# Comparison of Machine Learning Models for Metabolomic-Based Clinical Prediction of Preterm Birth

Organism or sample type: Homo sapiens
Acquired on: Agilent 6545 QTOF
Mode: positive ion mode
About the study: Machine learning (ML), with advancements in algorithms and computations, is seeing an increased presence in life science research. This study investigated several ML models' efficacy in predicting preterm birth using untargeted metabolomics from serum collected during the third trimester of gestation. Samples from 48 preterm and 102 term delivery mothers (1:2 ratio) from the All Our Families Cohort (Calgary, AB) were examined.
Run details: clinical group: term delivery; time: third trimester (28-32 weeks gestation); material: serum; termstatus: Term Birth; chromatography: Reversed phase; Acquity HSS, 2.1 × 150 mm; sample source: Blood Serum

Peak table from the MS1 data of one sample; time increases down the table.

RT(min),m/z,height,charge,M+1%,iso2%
1.26,227.102,1.0e3,-,-,-
1.26,328.220,1.0e3,-,-,-
1.26,140.107,9.8e2,-,-,-
1.26,130.525,9.6e2,-,-,-
1.26,247.128,9.3e2,-,-,-
1.26,326.242,9.1e2,-,-,-
1.26,217.097,8.4e2,-,-,-
1.26,450.195,8.2e2,-,-,-
1.26,170.117,8.1e2,-,-,-
1.26,450.159,8.0e2,-,-,-
1.26,196.097,7.8e2,-,-,-
1.26,217.124,7.7e2,-,-,-
1.26,171.148,7.6e2,-,-,-
1.26,400.215,7.6e2,-,-,-
1.26,357.164,7.6e2,-,-,-
1.26,125.071,7.1e2,-,-,-
1.26,256.030,6.9e2,-,-,-
1.26,203.107,6.9e2,-,-,-
1.26,168.101,6.8e2,-,-,-
1.26,324.163,6.8e2,-,-,-
1.26,179.117,6.7e2,-,-,-
1.26,142.086,6.6e2,-,-,-
1.26,103.054,6.4e2,-,-,-
1.26,149.011,6.3e2,-,-,-
1.26,323.191,6.2e2,-,-,-
1.26,324.127,6.1e2,-,-,-
1.26,94.040,5.9e2,-,-,-
1.26,283.128,5.9e2,-,-,-
1.27,204.123,2.6e3,-,-,-
1.27,153.064,2.4e3,-,-,-
1.27,242.100,2.3e3,-,-,-
1.27,152.069,1.8e3,-,-,-
1.27,116.106,1.8e3,-,-,-
1.27,172.040,1.5e3,-,-,-
1.27,138.091,1.4e3,-,-,-
1.27,174.991,1.4e3,-,-,-
1.27,114.054,1.4e3,-,-,-
1.27,224.062,1.4e3,-,-,-
1.27,307.184,1.3e3,-,-,-
1.27,224.089,1.3e3,-,-,-
1.27,231.046,1.2e3,-,-,-
1.27,260.043,9.7e2,-,-,-
1.27,308.132,9.4e2,-,-,-
1.27,298.182,9.1e2,-,-,-
1.27,242.138,8.9e2,-,-,-
1.27,200.125,8.0e2,-,-,-
1.27,254.100,6.5e2,-,-,-
1.27,212.127,6.2e2,-,-,-
1.27,221.064,6.2e2,-,-,-
1.27,212.089,9.9e2,-,-,-
1.27,258.131,9.2e2,-,-,-
1.27,323.028,9.1e2,-,-,-
1.27,243.136,7.9e2,-,-,-
1.27,104.070,7.2e2,-,-,-
1.27,275.072,6.4e2,-,-,-
1.27,115.075,5.9e2,-,-,-
1.27,185.040,5.8e2,-,-,-
1.28,159.063,2.2e3,-,-,-
1.28,236.998,1.7e3,-,-,-
1.28,184.058,1.7e3,-,-,-
1.28,305.120,1.4e3,-,-,-
1.28,273.093,1.1e3,-,-,-
1.28,365.140,1.1e3,-,-,-
1.28,211.068,6.2e2,-,-,-
1.28,303.029,6.1e2,-,-,-
1.28,245.099,3.8e3,-,-,-
1.28,233.099,1.6e3,-,-,-
1.28,143.032,1.5e3,-,-,-
1.28,277.089,6.0e2,-,-,-
1.29,221.032,3.2e3,-,-,-
1.29,159.027,2.1e3,-,-,-
1.29,209.089,1.3e3,-,-,-
1.29,175.047,6.2e2,-,-,-
1.30,226.045,6.5e2,-,-,-
1.30,124.508,6.2e2,-,-,-
1.30,226.068,8.8e2,-,-,-
1.30,110.974,6.0e2,-,-,-
1.31,162.017,1.4e3,-,-,-
1.31,176.029,9.5e2,-,-,-
1.31,143.117,8.6e2,-,-,-
1.31,170.012,7.4e2,-,-,-
1.31,174.013,7.1e2,-,-,-
1.31,150.091,5.9e2,-,-,-
1.32,213.036,2.7e3,-,-,-
1.32,327.190,5.8e2,-,-,-
1.32,201.072,2.2e3,1,14,-
1.32,193.974,1.2e3,-,-,-
1.32,357.006,7.8e2,-,-,-
1.32,176.065,6.3e2,-,-,-
1.33,244.993,3.9e3,-,-,-
1.33,234.999,9.2e2,-,-,-
1.33,224.127,5.8e2,-,-,-
1.35,228.084,2.3e3,-,-,-
1.35,118.122,2.0e3,-,-,-
1.35,244.080,9.3e2,-,-,-
1.35,94.064,6.1e2,-,-,-
1.36,167.079,8.3e2,-,-,-
1.36,337.040,2.7e3,1,10,-
1.36,173.062,5.9e2,-,-,-
1.37,260.966,6.6e2,-,-,-
1.38,66.004,2.4e3,-,-,-
1.39,188.000,1.7e3,-,-,-
1.39,85.498,7.8e2,-,-,-
1.39,156.036,1.3e3,-,-,-
1.39,286.044,9.0e2,-,-,-
1.40,259.024,1.1e3,-,-,-
1.41,312.110,3.8e3,-,-,-
1.41,238.013,9.1e2,-,-,-
1.41,131.929,6.7e2,-,-,-
1.42,86.517,2.6e3,-,-,-
1.42,112.530,2.3e3,-,-,-
1.42,94.504,1.2e3,-,-,-
1.42,219.017,8.7e2,-,-,-
1.42,114.024,8.6e2,-,-,-
1.42,269.053,3.1e3,-,-,-
1.42,72.937,2.4e3,-,-,-
1.42,178.010,6.8e2,-,-,-
1.43,104.039,6.8e2,-,-,-
1.43,98.984,5.9e2,-,-,-
1.44,88.932,1.2e3,-,-,-
1.44,163.017,7.6e2,-,-,-
1.45,192.979,3.5e3,-,-,-
1.45,117.054,1.5e3,-,-,-
1.45,137.019,1.4e3,-,-,-
1.45,191.971,1.1e3,-,-,-
1.47,175.059,8.4e2,-,-,-
1.48,261.093,2.7e3,-,-,-
1.49,162.997,1.1e3,-,-,-
1.49,321.160,9.9e2,-,-,-
1.49,64.977,6.3e2,-,-,-
1.50,154.047,3.9e3,-,-,-
1.50,249.027,1.4e3,-,-,-
1.50,176.029,9.9e2,-,-,-
1.52,201.030,1.0e3,-,-,-
1.52,250.104,8.4e2,-,-,-
1.53,154.083,1.7e3,-,-,-
1.53,262.096,1.2e3,-,-,-
1.54,176.066,4.1e3,1,10,-
1.54,216.054,1.0e3,-,-,-
1.55,327.094,9.6e2,-,-,-
1.55,102.127,6.3e2,-,-,-
1.56,191.023,1.0e3,-,-,-
1.56,163.047,2.4e3,-,-,-
1.57,128.070,4.1e3,1,6,-
1.58,109.076,1.9e3,-,-,-
1.58,86.060,1.4e3,-,-,-
1.58,100.075,7.6e2,-,-,-
1.58,123.044,5.9e2,-,-,-
1.58,212.089,4.3e3,1,9,-
1.58,190.107,8.0e2,-,-,-
1.59,165.055,9.9e2,-,-,-
1.59,260.112,6.7e2,-,-,-
1.60,98.059,8.2e2,-,-,-
1.61,252.089,8.8e2,-,-,-
1.62,167.079,1.3e3,-,-,-
1.62,138.052,2.1e3,-,-,-
1.62,251.136,1.4e3,-,-,-
1.62,204.011,8.5e2,-,-,-
1.63,183.084,9.5e2,-,-,-
1.64,189.073,4.4e3,1,9,-
1.64,164.107,5.9e2,-,-,-
1.65,240.083,7.0e2,-,-,-
1.65,186.055,9.3e2,-,-,-
1.66,245.099,2.0e3,-,-,-
1.67,203.088,1.7e3,-,-,-
1.67,225.123,6.0e2,-,-,-
1.68,204.123,1.9e3,-,-,-
1.68,241.067,1.2e3,-,-,-
1.68,150.052,2.6e3,-,-,-
1.68,153.065,2.3e3,-,-,-
1.69,198.989,8.2e2,-,-,-
1.70,98.025,8.8e2,-,-,-
1.70,129.065,6.0e2,-,-,-
1.71,185.078,2.8e3,-,-,-
1.71,88.076,1.7e3,-,-,-
1.72,182.985,1.2e3,-,-,-
1.72,146.117,8.9e2,-,-,-
1.72,152.069,2.8e3,-,-,-
1.72,97.969,1.2e3,-,-,-
1.73,323.063,9.4e2,-,-,-
1.73,96.044,6.7e2,-,-,-
1.74,162.036,2.4e3,-,-,-
1.74,165.062,1.3e3,-,-,-
1.74,237.034,1.9e3,-,-,-
1.74,184.058,1.7e3,-,-,-
1.75,175.059,3.3e3,-,-,-
1.75,314.119,1.0e3,-,-,-
1.76,170.078,1.0e3,-,-,-
1.76,166.047,7.5e2,-,-,-
1.76,197.078,6.4e2,-,-,-
1.76,179.079,8.0e2,-,-,-
1.77,107.541,7.6e2,-,-,-
1.77,118.028,5.9e2,-,-,-
1.77,238.104,5.8e2,-,-,-
1.78,155.067,3.3e3,-,-,-
1.78,133.051,3.1e3,-,-,-
1.78,293.053,2.8e3,-,-,-
1.78,109.023,1.7e3,-,-,-
1.78,56.964,1.5e3,-,-,-
1.78,219.053,1.4e3,-,-,-
1.78,327.095,1.4e3,-,-,-
1.78,253.066,1.2e3,-,-,-
1.78,143.001,1.1e3,-,-,-
1.78,277.094,7.3e2,-,-,-
1.78,169.025,7.1e2,-,-,-
1.78,98.014,6.4e2,-,-,-
1.78,173.044,6.4e2,-,-,-
1.78,403.123,6.3e2,-,-,-
1.78,204.979,5.8e2,-,-,-
1.78,166.017,3.3e3,-,-,-
1.78,193.997,2.2e3,-,-,-
1.78,303.035,1.4e3,-,-,-
1.78,339.095,1.3e3,-,-,-
1.78,210.988,1.2e3,-,-,-
1.78,281.053,1.2e3,-,-,-
1.78,373.077,1.2e3,-,-,-
1.78,337.017,9.2e2,-,-,-
1.78,216.123,8.8e2,-,-,-
1.78,320.025,8.7e2,-,-,-
1.78,343.034,8.6e2,-,-,-
1.78,354.007,7.6e2,-,-,-
1.78,233.995,7.0e2,-,-,-
1.78,411.030,6.5e2,-,-,-
1.78,130.047,6.5e2,-,-,-
1.78,480.035,6.2e2,-,-,-
1.79,190.045,2.0e3,-,-,-
1.79,181.989,1.4e3,-,-,-
1.79,217.038,1.0e3,-,-,-
1.79,401.075,8.1e2,-,-,-
1.79,87.028,7.5e2,-,-,-
1.79,233.059,7.2e2,-,-,-
1.79,107.966,6.0e2,-,-,-
1.79,226.960,5.9e2,-,-,-
1.79,361.077,3.6e3,-,-,-
1.79,184.027,2.8e3,-,-,-
1.79,521.087,1.1e3,-,-,-
1.79,262.013,9.8e2,-,-,-
1.79,69.515,9.3e2,-,-,-
1.79,288.075,7.8e2,-,-,-
1.80,351.095,1.1e3,-,-,-
1.80,241.026,8.7e2,-,-,-
1.80,225.054,8.7e2,-,-,-
1.80,233.099,7.7e2,-,-,-
1.80,97.991,2.2e3,-,-,-
1.80,69.033,2.1e3,-,-,-
1.80,221.060,7.9e2,-,-,-
1.80,205.997,7.1e2,-,-,-
1.80,230.033,6.9e2,-,-,-
1.80,127.036,6.7e2,-,-,-
1.80,251.020,6.1e2,-,-,-
1.81,344.132,1.6e3,1,20,-
1.81,203.139,7.3e2,-,-,-
1.81,190.107,9.6e2,-,-,-
1.81,250.012,7.1e2,-,-,-
1.82,169.057,7.1e2,-,-,-
1.83,293.090,4.2e3,1,13,-
1.83,299.107,1.6e3,-,-,-
1.83,217.097,1.0e3,-,-,-
1.83,282.190,7.8e2,-,-,-
1.83,419.118,6.9e2,-,-,-
1.83,95.527,6.2e2,-,-,-
1.83,141.049,1.6e3,-,-,-
1.83,189.051,1.3e3,-,-,-
1.83,168.122,1.3e3,-,-,-
1.84,252.038,1.4e3,-,-,-
1.85,89.059,8.7e2,-,-,-
1.85,201.073,1.3e3,-,-,-
1.86,255.083,2.6e3,1,15,-
1.86,284.111,1.6e3,-,-,-
1.87,87.924,6.7e2,-,-,-
1.88,143.068,3.4e3,-,-,-
1.88,275.109,2.1e3,-,-,-
1.88,227.052,1.3e3,-,-,-
1.89,176.127,6.7e2,-,-,-
1.90,293.146,2.6e3,-,-,-
1.90,210.073,2.2e3,-,-,-
1.91,223.105,3.9e3,-,-,-
1.91,168.063,3.6e3,-,-,-
1.91,235.035,3.3e3,-,-,-
1.91,137.998,2.0e3,-,-,-
1.91,154.084,7.9e2,-,-,-
1.91,157.047,7.5e2,-,-,-
1.93,196.094,1.0e3,-,-,-
1.93,124.544,9.9e2,-,-,-
1.93,303.103,9.6e2,-,-,-
1.93,276.131,7.2e2,-,-,-
1.93,99.033,5.9e2,-,-,-
1.94,149.037,1.1e3,-,-,-
1.94,119.089,1.1e3,-,-,-
1.94,271.015,6.4e2,-,-,-
1.95,184.058,1.4e3,-,-,-
1.95,157.133,1.0e3,-,-,-
1.95,184.094,9.4e2,-,-,-
1.95,202.107,5.8e2,-,-,-
1.95,100.075,2.6e3,-,-,-
1.96,167.056,1.8e3,-,-,-
1.96,315.041,8.3e2,-,-,-
1.97,141.071,3.1e3,-,-,-
1.97,277.058,1.1e3,-,-,-
1.97,273.093,1.0e3,-,-,-
1.97,231.017,9.5e2,-,-,-
1.97,139.033,3.6e3,-,-,-
1.97,113.523,2.3e3,-,-,-
1.97,181.058,1.3e3,-,-,-
1.97,93.010,1.2e3,-,-,-
1.97,217.038,9.6e2,-,-,-
1.97,359.067,7.0e2,-,-,-
1.97,245.062,6.7e2,-,-,-
1.98,167.002,1.5e3,-,-,-
1.98,159.076,7.1e2,-,-,-
1.99,204.123,3.7e3,1,11,-
1.99,223.082,1.1e3,-,-,-
1.99,90.091,2.1e3,-,-,-
1.99,172.133,1.5e3,-,-,-
2.00,166.039,9.0e2,-,-,-
2.00,321.141,7.4e2,-,-,-
2.00,291.097,6.2e2,-,-,-
2.00,226.038,5.8e2,-,-,-
2.00,182.078,1.4e3,-,-,-
2.01,247.072,9.1e2,-,-,-
2.01,159.529,6.6e2,-,-,-
2.01,183.062,1.4e3,-,-,-
2.01,253.117,9.5e2,-,-,-
2.02,239.076,1.9e3,-,-,-
2.02,261.058,7.0e2,-,-,-
2.02,160.097,5.8e2,-,-,-
2.04,88.076,8.5e2,-,-,-
2.05,262.127,1.1e3,-,-,-
2.05,55.054,7.6e2,-,-,-
2.06,188.128,6.8e2,-,-,-
2.07,215.063,5.8e2,-,-,-
2.09,144.047,9.2e2,-,-,-
2.10,159.065,8.9e2,-,-,-
2.10,316.135,1.8e3,-,-,-
2.10,122.096,1.6e3,-,-,-
2.11,276.143,9.2e2,-,-,-
2.13,198.073,1.1e3,-,-,-
2.16,187.093,1.1e3,-,-,-
2.16,166.047,1.1e3,-,-,-
2.17,168.063,3.3e3,-,-,-
2.19,227.052,3.1e3,1,9,-
2.19,191.079,1.1e3,-,-,-
2.20,101.059,1.3e3,-,-,-
2.20,172.074,5.8e2,-,-,-
2.20,162.091,1.3e3,-,-,-
2.21,201.007,5.8e2,-,-,-
2.21,167.056,2.4e3,-,-,-
2.21,210.112,7.6e2,-,-,-
2.22,212.000,1.1e3,-,-,-
2.22,271.048,6.3e2,-,-,-
2.22,210.073,5.9e2,-,-,-
2.22,136.028,1.5e3,-,-,-
2.22,124.530,7.2e2,-,-,-
2.23,98.518,2.2e3,-,-,-
2.23,179.029,7.2e2,-,-,-
2.23,196.028,6.2e2,-,-,-
2.23,299.047,1.8e3,-,-,-
2.23,277.065,1.7e3,-,-,-
2.24,139.036,4.2e3,1,7,-
2.24,247.048,3.5e3,-,-,-
2.24,240.083,1.0e3,-,-,-
2.26,98.059,8.2e2,-,-,-
2.27,90.008,8.0e2,-,-,-
2.27,204.123,1.9e3,-,-,-
2.27,120.042,7.2e2,-,-,-
2.28,146.063,7.1e2,-,-,-
2.30,247.128,9.6e2,-,-,-
2.31,158.082,6.6e2,-,-,-
2.32,180.062,6.7e2,-,-,-
2.36,152.068,1.5e3,-,-,-
2.36,155.068,7.3e2,-,-,-
2.36,127.038,1.1e3,-,-,-
2.36,156.063,6.8e2,-,-,-
2.36,88.076,6.4e2,-,-,-
2.38,149.020,2.5e3,-,-,-
2.39,228.969,1.0e3,-,-,-
2.39,334.172,6.8e2,-,-,-
2.39,104.008,9.1e2,-,-,-
2.41,102.091,5.9e2,-,-,-
2.41,242.099,8.8e2,-,-,-
2.42,164.920,9.8e2,-,-,-
2.42,217.098,6.8e2,-,-,-
2.43,111.091,2.9e3,-,-,-
2.43,279.100,7.4e2,-,-,-
2.43,305.084,6.9e2,-,-,-
2.43,177.948,9.5e2,-,-,-
2.45,202.143,2.2e3,-,-,-
2.45,136.075,8.0e2,-,-,-
2.46,163.034,2.1e3,-,-,-
2.46,229.104,5.8e2,-,-,-
2.46,209.092,3.5e3,1,11,-
2.47,275.109,1.6e3,-,-,-
2.47,192.065,7.4e2,-,-,-
2.47,256.115,6.2e2,-,-,-
2.47,223.082,1.2e3,-,-,-
2.48,169.047,4.1e3,1,8,-
2.48,142.938,8.1e2,-,-,-
2.48,188.093,6.2e2,-,-,-
2.49,188.128,9.5e2,-,-,-
2.49,147.018,6.0e2,-,-,-
